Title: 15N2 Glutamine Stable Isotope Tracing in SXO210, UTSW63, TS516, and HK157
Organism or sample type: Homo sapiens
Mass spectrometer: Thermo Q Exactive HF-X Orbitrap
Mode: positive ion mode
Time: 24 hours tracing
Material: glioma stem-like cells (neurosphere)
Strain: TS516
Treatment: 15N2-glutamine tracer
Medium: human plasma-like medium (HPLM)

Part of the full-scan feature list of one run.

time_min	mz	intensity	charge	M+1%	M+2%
15.53	341.016	2.7e5	-	-	-
15.53	224.062	1.7e5	-	-	-
15.53	224.832	1.4e5	-	-	-
15.53	101.059	1.2e5	-	-	-
15.53	468.853	1.2e5	-	-	-
15.53	83.049	1.2e5	-	-	-
15.53	85.028	1.0e5	-	-	-
15.53	170.096	9.0e4	-	-	-
15.53	256.933	3.9e4	-	-	-
15.53	99.080	3.7e4	-	-	-
15.55	114.091	2.8e5	-	-	-
15.55	198.000	2.4e5	-	-	-
15.55	143.039	2.3e5	-	-	-
15.55	222.000	2.3e5	-	-	-
15.55	331.043	2.1e5	-	-	-
15.55	374.902	1.9e5	-	-	-
15.55	120.023	1.8e5	-	-	-
15.55	352.920	1.7e5	-	-	-
15.55	293.933	1.5e5	-	-	-
15.55	257.967	1.5e5	-	-	-
15.55	298.943	1.1e5	-	-	-
15.55	452.878	1.1e5	-	-	-
15.55	308.089	1.1e5	-	-	-
15.55	160.901	1.1e5	-	-	-
15.55	359.027	1.0e5	-	-	-
15.55	155.990	9.4e4	-	-	-
15.55	317.933	6.0e4	-	-	-
15.55	554.815	5.5e4	-	-	-
15.55	178.986	5.2e4	-	-	-
15.55	114.055	4.9e4	-	-	-
15.55	367.910	4.1e4	-	-	-
15.55	77.623	3.6e4	-	-	-
